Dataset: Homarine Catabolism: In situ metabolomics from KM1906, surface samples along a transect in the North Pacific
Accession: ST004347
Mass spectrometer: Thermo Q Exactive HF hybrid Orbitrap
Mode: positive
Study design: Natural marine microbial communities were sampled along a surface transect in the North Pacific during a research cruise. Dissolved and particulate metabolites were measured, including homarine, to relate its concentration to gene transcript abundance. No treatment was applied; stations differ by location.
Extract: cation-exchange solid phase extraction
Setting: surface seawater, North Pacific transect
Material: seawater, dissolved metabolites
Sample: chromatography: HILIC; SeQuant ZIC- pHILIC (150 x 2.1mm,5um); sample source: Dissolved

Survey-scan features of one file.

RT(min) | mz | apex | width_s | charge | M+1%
3.54 | 196.170 | 1.8e4 | 9 | - | -
3.54 | 106.066 | 1.6e4 | 23 | - | -
3.54 | 316.189 | 1.6e4 | 10 | - | -
3.54 | 399.347 | 1.6e4 | 20 | - | -
3.54 | 160.133 | 1.5e4 | 28 | - | -
3.54 | 140.082 | 1.4e4 | 6 | - | -
3.56 | 152.034 | 2.1e4 | 22 | - | -
3.56 | 126.055 | 2.0e4 | 30 | - | -
3.56 | 234.134 | 2.0e4 | 60 | - | -
3.56 | 537.168 | 1.7e4 | 6 | - | -
3.57 | 411.109 | 3.0e4 | 22 | - | -
3.57 | 239.128 | 2.2e4 | 66 | - | -
3.57 | 113.060 | 1.8e4 | 83 | - | -
3.57 | 256.059 | 1.6e4 | 26 | - | -
3.57 | 148.039 | 1.6e4 | 12 | - | -
3.57 | 140.011 | 1.5e4 | 18 | - | -
3.57 | 182.970 | 1.4e4 | 14 | - | -
3.59 | 126.066 | 2.0e4 | 91 | - | -
3.59 | 151.116 | 1.9e4 | 31 | - | -
3.59 | 394.353 | 1.7e4 | 76 | - | -
3.59 | 208.181 | 1.6e4 | 20 | - | -
3.59 | 196.081 | 1.5e4 | 9 | - | -
3.59 | 278.212 | 1.5e4 | 7 | - | -
3.59 | 117.066 | 1.5e4 | 27 | - | -
3.59 | 185.117 | 1.5e4 | 17 | - | -
3.61 | 366.052 | 3.6e4 | 26 | - | -
3.61 | 288.290 | 3.5e4 | 42 | - | -
3.61 | 251.223 | 1.5e4 | 29 | - | -
3.61 | 399.395 | 1.4e4 | 21 | - | -
3.61 | 227.212 | 1.4e4 | 16 | - | -
3.62 | 84.045 | 2.0e4 | 45 | - | -
3.62 | 304.176 | 1.9e4 | 37 | - | -
3.62 | 316.285 | 1.7e4 | 14 | - | -
3.64 | 173.071 | 3.6e4 | 33 | - | -
3.64 | 246.243 | 1.9e4 | 85 | - | -
3.64 | 227.201 | 1.8e4 | 72 | - | -
3.64 | 164.034 | 1.6e4 | 9 | - | -
3.65 | 139.112 | 1.8e4 | 50 | - | -
3.65 | 356.280 | 1.7e4 | 66 | - | -
3.65 | 275.278 | 1.7e4 | 22 | - | -
3.65 | 249.185 | 1.5e4 | 16 | - | -
3.65 | 214.984 | 1.4e4 | 32 | - | -
3.67 | 315.002 | 3.9e4 | 12 | - | -
3.67 | 165.139 | 1.7e4 | 87 | - | -
3.67 | 382.131 | 1.6e4 | 31 | - | -
3.67 | 194.998 | 1.5e4 | 21 | - | -
3.67 | 416.374 | 1.4e4 | 7 | - | -
3.68 | 320.128 | 1.8e4 | 7 | - | -
3.68 | 139.075 | 1.4e4 | 21 | - | -
3.70 | 128.144 | 1.8e4 | 49 | - | -
3.70 | 95.019 | 1.7e4 | 18 | - | -
3.70 | 200.968 | 1.6e4 | 26 | - | -
3.72 | 273.976 | 3.7e4 | 10 | - | -
3.72 | 198.149 | 2.0e4 | 18 | - | -
3.72 | 233.186 | 1.5e4 | 16 | - | -
3.73 | 121.040 | 7.5e4 | 29 | - | -
3.73 | 99.068 | 4.2e4 | 23 | - | -
3.73 | 334.311 | 1.9e4 | 16 | - | -
3.75 | 165.066 | 2.0e4 | 41 | - | -
3.76 | 302.306 | 1.5e4 | 35 | - | -
3.78 | 181.015 | 1.7e4 | 34 | - | -
3.78 | 101.035 | 1.6e4 | 7 | - | -
3.78 | 136.039 | 1.6e4 | 18 | - | -
3.79 | 145.097 | 2.6e4 | 27 | - | -
3.79 | 93.070 | 1.7e4 | 13 | - | -
3.79 | 318.301 | 1.6e4 | 38 | - | -
3.81 | 127.050 | 2.3e4 | 26 | - | -
3.81 | 428.276 | 1.8e4 | 30 | - | -
3.81 | 401.887 | 1.6e4 | 26 | - | -
3.81 | 202.032 | 1.5e4 | 15 | - | -
3.81 | 188.948 | 1.4e4 | 11 | - | -
3.82 | 159.999 | 4.4e4 | 22 | - | -
3.82 | 469.939 | 1.5e4 | 19 | - | -
3.84 | 306.181 | 1.4e4 | 36 | - | -
3.86 | 275.278 | 1.7e4 | 25 | - | -
3.86 | 521.360 | 1.6e4 | 19 | - | -
3.86 | 125.037 | 1.6e4 | 11 | - | -
3.86 | 288.113 | 1.5e4 | 10 | - | -
3.86 | 432.239 | 1.5e4 | 23 | - | -
3.87 | 227.316 | 1.7e4 | 34 | - | -
3.89 | 382.877 | 2.2e4 | 52 | - | -
3.89 | 209.154 | 1.4e4 | 31 | - | -
3.93 | 117.042 | 2.4e4 | 21 | - | -
3.93 | 128.144 | 2.0e4 | 48 | - | -
3.93 | 258.279 | 1.4e4 | 50 | - | -
3.93 | 202.217 | 1.4e4 | 29 | - | -
3.95 | 312.229 | 2.6e4 | 55 | - | -
3.95 | 322.910 | 2.2e4 | 61 | - | -
3.95 | 208.191 | 1.5e4 | 23 | - | -
3.95 | 330.264 | 1.5e4 | 8 | - | -
3.95 | 239.128 | 1.4e4 | 10 | - | -
3.96 | 69.045 | 4.3e4 | 12 | - | -
3.96 | 96.056 | 4.3e4 | 14 | - | -
3.96 | 120.056 | 3.7e4 | 13 | - | -
3.96 | 85.052 | 3.6e4 | 11 | - | -
3.96 | 113.046 | 2.0e4 | 15 | - | -
3.96 | 166.080 | 1.7e4 | 22 | - | -
3.96 | 105.070 | 1.6e4 | 24 | - | -
3.96 | 168.139 | 1.4e4 | 7 | - | -
3.98 | 324.217 | 2.8e4 | 45 | - | -
3.98 | 120.081 | 2.1e4 | 19 | - | -
3.98 | 119.061 | 2.1e4 | 11 | - | -
3.98 | 137.057 | 2.0e4 | 18 | - | -
3.98 | 288.253 | 1.7e4 | 31 | - | -
3.99 | 106.066 | 2.2e4 | 17 | - | -
3.99 | 209.013 | 1.9e4 | 166 | - | -
3.99 | 126.055 | 1.7e4 | 15 | - | -
3.99 | 264.160 | 1.7e4 | 19 | - | -
3.99 | 159.023 | 1.6e4 | 10 | - | -
3.99 | 126.078 | 1.4e4 | 8 | - | -
3.99 | 251.223 | 1.4e4 | 40 | - | -
4.01 | 396.917 | 3.4e4 | 104 | - | -
4.01 | 271.275 | 1.5e4 | 9 | - | -
4.03 | 186.149 | 1.8e4 | 144 | - | -
4.04 | 139.988 | 4.4e4 | 330 | - | -
4.04 | 107.061 | 3.4e4 | 18 | - | -
4.04 | 140.082 | 1.7e4 | 25 | - | -
4.04 | 101.080 | 1.7e4 | 33 | - | -
4.04 | 212.165 | 1.5e4 | 23 | - | -
4.06 | 70.041 | 1.8e4 | 13 | - | -
4.06 | 132.121 | 1.7e4 | 31 | - | -
4.07 | 146.081 | 4.3e4 | 27 | - | -
4.07 | 71.069 | 2.0e4 | 96 | - | -
4.07 | 240.232 | 1.7e4 | 11 | - | -
4.07 | 288.113 | 1.5e4 | 8 | - | -
4.07 | 168.123 | 1.5e4 | 33 | - | -
4.07 | 148.035 | 1.4e4 | 12 | - | -
4.07 | 416.374 | 1.4e4 | 35 | - | -
4.07 | 198.149 | 1.4e4 | 25 | - | -
4.09 | 338.057 | 2.8e4 | 33 | - | -
4.09 | 137.108 | 2.5e4 | 57 | - | -
4.09 | 115.087 | 2.5e4 | 50 | - | -
4.09 | 230.085 | 2.1e4 | 92 | - | -
4.09 | 111.081 | 1.9e4 | 64 | - | -
4.09 | 382.131 | 1.8e4 | 79 | - | -
4.09 | 202.144 | 1.5e4 | 24 | - | -
4.09 | 112.113 | 1.5e4 | 35 | - | -
4.09 | 663.455 | 1.4e4 | 10 | - | -
4.09 | 482.406 | 1.4e4 | 38 | - | -
4.10 | 126.055 | 1.7e4 | 11 | - | -
4.10 | 227.312 | 1.7e4 | 25 | - | -
4.10 | 148.039 | 1.5e4 | 29 | - | -
4.10 | 183.102 | 1.5e4 | 28 | - | -
4.12 | 105.070 | 1.4e4 | 9 | - | -
4.13 | 474.894 | 3.3e4 | 163 | - | -
4.13 | 142.004 | 1.4e4 | 21 | - | -
4.15 | 218.937 | 2.3e4 | 57 | - | -
4.15 | 199.054 | 2.2e4 | 148 | - | -
4.15 | 334.311 | 1.9e4 | 20 | - | -
4.15 | 160.023 | 1.8e4 | 55 | - | -
4.17 | 189.066 | 2.3e4 | 24 | - | -
4.17 | 425.267 | 2.1e4 | 62 | - | -
4.17 | 343.155 | 1.9e4 | 60 | - | -
4.17 | 273.254 | 1.9e4 | 39 | - | -
4.17 | 355.935 | 1.6e4 | 50 | - | -
4.17 | 115.076 | 1.6e4 | 22 | - | -
4.17 | 165.139 | 1.6e4 | 56 | - | -
4.17 | 216.160 | 1.4e4 | 13 | - | -
4.18 | 438.380 | 2.1e4 | 37 | - | -
4.18 | 189.149 | 1.7e4 | 106 | - | -
4.18 | 319.055 | 1.6e4 | 29 | - | -
4.18 | 469.939 | 1.5e4 | 28 | - | -
4.20 | 140.034 | 2.5e4 | 26 | - | -
4.20 | 208.181 | 1.7e4 | 23 | - | -
4.20 | 228.123 | 1.7e4 | 13 | - | -
4.20 | 104.037 | 1.6e4 | 47 | - | -
4.20 | 258.280 | 1.4e4 | 7 | - | -
4.23 | 207.018 | 4.8e4 | 185 | - | -
4.23 | 218.073 | 2.3e4 | 40 | - | -
4.23 | 278.212 | 1.7e4 | 51 | - | -
4.23 | 126.128 | 1.6e4 | 41 | - | -
4.23 | 157.097 | 1.5e4 | 7 | - | -
4.24 | 117.139 | 1.7e4 | 21 | - | -
4.26 | 273.254 | 1.6e4 | 51 | - | -
4.28 | 181.015 | 1.6e4 | 20 | - | -
4.28 | 153.077 | 1.6e4 | 94 | - | -
4.31 | 196.091 | 1.9e4 | 41 | - | -
4.31 | 316.189 | 1.6e4 | 45 | - | -
4.31 | 255.075 | 1.5e4 | 31 | - | -
4.31 | 275.278 | 1.5e4 | 23 | - | -
4.32 | 139.112 | 1.7e4 | 17 | - | -
4.32 | 133.064 | 1.6e4 | 8 | - | -
4.32 | 521.359 | 1.5e4 | 22 | - | -
4.34 | 114.067 | 1.7e4 | 10 | - | -
4.34 | 109.065 | 1.6e4 | 23 | - | -
4.35 | 227.309 | 1.6e4 | 25 | - | -
4.35 | 143.054 | 1.5e4 | 24 | - | -
4.37 | 218.212 | 1.7e4 | 176 | - | -
4.37 | 288.113 | 1.7e4 | 37 | - | -
4.40 | 209.154 | 1.9e4 | 11 | - | -
4.40 | 200.968 | 1.8e4 | 59 | - | -
4.40 | 460.270 | 1.7e4 | 50 | - | -
4.40 | 197.129 | 1.5e4 | 15 | - | -
4.42 | 170.154 | 2.1e4 | 65 | - | -
4.45 | 99.056 | 7.3e4 | 42 | - | -
4.45 | 97.992 | 1.9e4 | 39 | - | -
4.45 | 437.346 | 1.6e4 | 11 | - | -
4.45 | 284.295 | 1.4e4 | 24 | - | -
4.46 | 142.004 | 1.8e4 | 8 | - | -
4.46 | 180.982 | 1.5e4 | 25 | - | -
4.46 | 124.112 | 1.4e4 | 12 | - | -
4.48 | 405.135 | 4.3e4 | 36 | - | -
4.48 | 143.107 | 1.7e4 | 135 | - | -
4.48 | 105.070 | 1.6e4 | 8 | - | -
4.48 | 232.155 | 1.4e4 | 10 | - | -
4.51 | 384.157 | 2.7e4 | 40 | - | -
4.51 | 185.154 | 1.7e4 | 60 | - | -
4.53 | 180.102 | 1.8e4 | 103 | - | -
4.53 | 316.285 | 1.6e4 | 66 | - | -
4.53 | 230.065 | 1.5e4 | 26 | - | -
4.54 | 136.112 | 1.5e4 | 18 | - | -
4.54 | 150.055 | 1.5e4 | 18 | - | -
4.56 | 150.085 | 1.8e4 | 37 | - | -
4.56 | 401.888 | 1.5e4 | 27 | - | -
4.56 | 268.155 | 1.4e4 | 6 | - | -
4.57 | 212.033 | 2.0e4 | 50 | - | -
4.60 | 140.071 | 2.2e4 | 26 | - | -
4.60 | 356.881 | 1.6e4 | 21 | - | -
4.62 | 428.276 | 2.0e4 | 55 | - | -
4.62 | 139.075 | 1.8e4 | 14 | - | -
4.62 | 213.114 | 1.5e4 | 11 | - | -
4.63 | 96.056 | 2.0e4 | 4 | - | -
4.63 | 130.109 | 1.5e4 | 15 | - | -
4.65 | 173.129 | 1.5e4 | 6 | - | -
4.65 | 337.330 | 1.5e4 | 14 | - | -
4.65 | 125.096 | 1.4e4 | 6 | - | -
4.65 | 213.094 | 1.4e4 | 35 | - | -
4.66 | 200.128 | 2.9e4 | 48 | - | -
4.66 | 99.081 | 1.5e4 | 8 | - | -
4.66 | 150.128 | 1.4e4 | 30 | - | -
4.66 | 134.097 | 1.4e4 | 15 | - | -
4.66 | 234.918 | 1.4e4 | 42 | - | -
4.68 | 60.058 | 1.9e4 | 81 | - | -
4.68 | 152.128 | 1.4e4 | 10 | - | -
4.70 | 91.030 | 6.8e4 | 403 | - | -
4.70 | 388.212 | 2.7e4 | 20 | - | -
4.70 | 318.301 | 2.0e4 | 56 | - | -
4.70 | 256.059 | 1.6e4 | 31 | - | -
4.70 | 187.999 | 1.6e4 | 17 | - | -
4.71 | 284.295 | 1.7e4 | 11 | - | -
4.71 | 183.169 | 1.7e4 | 68 | - | -
4.71 | 158.081 | 1.4e4 | 15 | - | -
4.73 | 334.311 | 1.9e4 | 21 | - | -
4.73 | 183.150 | 1.9e4 | 36 | - | -
4.73 | 168.946 | 1.8e4 | 65 | - | -
4.73 | 240.233 | 1.7e4 | 10 | - | -
4.73 | 132.122 | 1.5e4 | 7 | - | -
4.73 | 222.149 | 1.5e4 | 7 | - | -
4.73 | 140.082 | 1.4e4 | 35 | - | -
4.74 | 278.903 | 2.8e4 | 49 | - | -
4.74 | 216.160 | 1.7e4 | 12 | - | -
4.74 | 139.112 | 1.6e4 | 45 | - | -
4.76 | 552.872 | 1.9e4 | 58 | - | -
4.77 | 273.976 | 2.8e4 | 21 | - | -
4.77 | 239.128 | 1.7e4 | 44 | - | -
4.79 | 106.053 | 3.1e4 | 171 | - | -
4.79 | 84.058 | 3.0e4 | 17 | - | -
4.79 | 111.067 | 2.8e4 | 38 | - | -
4.79 | 136.112 | 2.1e4 | 10 | - | -
4.79 | 126.128 | 2.0e4 | 30 | - | -
4.79 | 97.051 | 1.9e4 | 31 | - | -
4.79 | 101.060 | 1.7e4 | 56 | - | -
4.79 | 153.077 | 1.6e4 | 19 | - | -
4.79 | 316.189 | 1.5e4 | 24 | - | -
4.79 | 304.176 | 1.5e4 | 14 | - | -
4.79 | 663.455 | 1.4e4 | 16 | - | -
4.79 | 88.022 | 1.4e4 | 41 | - | -
4.80 | 62.983 | 7.4e4 | 22 | - | -
4.80 | 104.037 | 2.0e4 | 36 | - | -
4.80 | 226.211 | 1.5e4 | 17 | - | -
4.84 | 139.076 | 1.6e4 | 10 | - | -
4.85 | 97.042 | 3.0e4 | 26 | - | -
4.85 | 234.134 | 1.7e4 | 36 | - | -
4.87 | 314.147 | 2.2e4 | 91 | - | -
4.88 | 136.062 | 7.5e4 | 32 | - | -
4.88 | 141.047 | 6.4e4 | 31 | - | -
4.88 | 115.051 | 1.6e4 | 7 | - | -
4.88 | 180.982 | 1.5e4 | 29 | - | -
4.88 | 229.200 | 1.4e4 | 17 | - | -
4.90 | 394.353 | 1.9e4 | 49 | - | -
4.90 | 136.076 | 1.7e4 | 92 | - | -
4.90 | 330.264 | 1.5e4 | 27 | - | -
4.91 | 104.108 | 2.2e4 | 40 | - | -
4.91 | 358.234 | 1.7e4 | 90 | - | -
4.91 | 126.066 | 1.6e4 | 61 | - | -
4.91 | 98.049 | 1.5e4 | 21 | - | -
4.93 | 160.097 | 2.2e4 | 31 | - | -
4.93 | 385.976 | 1.9e4 | 24 | - | -
4.93 | 199.049 | 1.8e4 | 82 | - | -
4.93 | 109.065 | 1.8e4 | 21 | - | -
4.94 | 319.055 | 4.9e4 | 44 | - | -
4.94 | 246.243 | 2.0e4 | 27 | - | -
4.94 | 227.201 | 2.0e4 | 33 | - | -
4.94 | 366.373 | 1.9e4 | 5 | - | -
4.94 | 371.327 | 1.9e4 | 80 | - | -
4.96 | 312.230 | 3.2e4 | 37 | - | -
4.96 | 111.081 | 1.5e4 | 25 | - | -
4.96 | 334.311 | 1.5e4 | 14 | - | -
4.98 | 521.359 | 3.9e4 | 26 | - | -
4.98 | 106.066 | 1.7e4 | 32 | - | -
4.98 | 450.185 | 1.7e4 | 29 | - | -
4.98 | 570.843 | 1.6e4 | 23 | - | -
4.98 | 95.019 | 1.6e4 | 29 | - | -
4.98 | 284.295 | 1.5e4 | 32 | - | -
4.99 | 101.080 | 1.4e4 | 17 | - | -
5.01 | 125.096 | 1.6e4 | 27 | - | -
5.01 | 275.278 | 1.5e4 | 12 | - | -
5.01 | 183.102 | 1.4e4 | 36 | - | -
5.02 | 300.998 | 4.1e4 | 33 | - | -
5.02 | 262.144 | 2.6e4 | 61 | - | -
5.02 | 185.154 | 1.6e4 | 17 | - | -
5.04 | 192.945 | 6.0e4 | 36 | - | -
5.04 | 427.109 | 2.4e4 | 35 | - | -
5.04 | 158.097 | 2.1e4 | 19 | - | -
5.04 | 123.941 | 2.1e4 | 35 | - | -
5.04 | 142.004 | 2.0e4 | 34 | - | -
5.04 | 198.149 | 1.8e4 | 39 | - | -
5.04 | 288.113 | 1.7e4 | 31 | - | -
5.04 | 255.075 | 1.6e4 | 34 | - | -
5.04 | 293.896 | 1.4e4 | 14 | - | -
5.05 | 257.153 | 6.5e4 | 25 | - | -
5.05 | 277.922 | 5.2e4 | 33 | - | -
5.05 | 216.020 | 3.6e4 | 27 | - | -
5.05 | 485.866 | 2.3e4 | 33 | - | -
5.05 | 709.516 | 2.0e4 | 38 | - | -
5.05 | 202.144 | 1.6e4 | 19 | - | -
5.07 | 100.040 | 2.2e4 | 34 | - | -
5.08 | 223.977 | 5.9e4 | 208 | - | -
5.08 | 128.144 | 1.8e4 | 43 | - | -
5.08 | 194.998 | 1.6e4 | 62 | - | -
5.08 | 123.056 | 1.6e4 | 9 | - | -
5.08 | 185.117 | 1.4e4 | 71 | - | -
5.10 | 157.170 | 1.8e4 | 24 | - | -
5.10 | 158.081 | 1.7e4 | 29 | - | -
5.10 | 378.906 | 1.7e4 | 15 | - | -
5.10 | 140.011 | 1.7e4 | 51 | - | -
5.10 | 139.076 | 1.6e4 | 19 | - | -
5.10 | 182.118 | 1.6e4 | 28 | - | -
5.10 | 234.134 | 1.5e4 | 22 | - | -
5.10 | 157.097 | 1.4e4 | 39 | - | -
5.12 | 131.043 | 4.6e4 | 22 | - | -
5.12 | 228.123 | 1.9e4 | 36 | - | -
5.12 | 184.038 | 1.6e4 | 19 | - | -
5.13 | 154.119 | 3.7e4 | 20 | - | -
5.13 | 251.985 | 2.1e4 | 136 | - | -
5.13 | 183.161 | 1.5e4 | 19 | - | -
5.13 | 239.128 | 1.4e4 | 7 | - | -
5.15 | 141.114 | 7.4e4 | 27 | - | -
5.15 | 91.124 | 1.8e4 | 15 | - | -
5.15 | 164.107 | 1.7e4 | 25 | - | -
5.15 | 170.154 | 1.7e4 | 7 | - | -
5.15 | 213.094 | 1.4e4 | 10 | - | -
5.16 | 117.066 | 3.2e4 | 31 | - | -
5.16 | 119.086 | 1.4e4 | 15 | - | -
5.19 | 356.280 | 1.8e4 | 34 | - | -
5.19 | 240.233 | 1.6e4 | 26 | - | -
5.19 | 278.212 | 1.6e4 | 30 | - | -
5.19 | 136.112 | 1.4e4 | 8 | - | -
5.21 | 602.083 | 2.3e4 | 4 | - | -
5.21 | 227.212 | 1.6e4 | 6 | - | -
5.21 | 197.097 | 1.4e4 | 12 | - | -
5.22 | 136.994 | 4.0e4 | 31 | - | -
5.22 | 420.332 | 3.7e4 | 133 | - | -
5.22 | 183.186 | 1.4e4 | 17 | - | -
5.24 | 135.097 | 6.9e4 | 7 | - | -
5.24 | 241.004 | 1.7e4 | 10 | - | -
5.24 | 278.203 | 1.7e4 | 39 | - | -
5.25 | 362.900 | 2.4e4 | 35 | - | -
5.25 | 239.128 | 1.7e4 | 13 | - | -
5.25 | 168.123 | 1.6e4 | 41 | - | -
5.25 | 188.128 | 1.5e4 | 19 | - | -
5.27 | 148.994 | 4.7e4 | 37 | - | -
5.27 | 243.207 | 2.0e4 | 176 | - | -
5.27 | 157.170 | 1.9e4 | 5 | - | -
5.27 | 126.092 | 1.9e4 | 10 | - | -
5.27 | 65.027 | 1.8e4 | 77 | - | -
5.27 | 489.010 | 1.8e4 | 15 | - | -
5.27 | 130.065 | 1.6e4 | 21 | - | -
5.29 | 536.166 | 3.1e4 | 21 | 1 | 35
5.29 | 482.406 | 1.6e4 | 32 | - | -
5.30 | 493.328 | 2.6e4 | 20 | - | -
5.30 | 182.105 | 2.5e4 | 6 | - | -
5.30 | 212.165 | 1.5e4 | 14 | - | -
5.32 | 399.110 | 3.7e4 | 99 | - | -
5.32 | 98.091 | 3.0e4 | 6 | - | -
5.32 | 680.481 | 2.5e4 | 138 | - | -
5.32 | 208.170 | 2.3e4 | 114 | - | -
5.32 | 340.349 | 2.0e4 | 134 | - | -
5.32 | 187.050 | 1.5e4 | 7 | - | -
5.33 | 139.112 | 1.9e4 | 13 | - | -
5.33 | 84.045 | 1.4e4 | 42 | - | -
5.35 | 366.373 | 1.8e4 | 30 | - | -
5.35 | 124.112 | 1.4e4 | 9 | - | -
5.36 | 432.239 | 2.3e4 | 15 | - | -
5.36 | 113.071 | 1.9e4 | 8 | - | -
5.36 | 189.149 | 1.6e4 | 48 | - | -
5.36 | 186.113 | 1.6e4 | 16 | - | -
5.36 | 183.149 | 1.4e4 | 6 | - | -
5.38 | 208.181 | 1.9e4 | 45 | - | -
5.38 | 149.117 | 1.6e4 | 5 | - | -
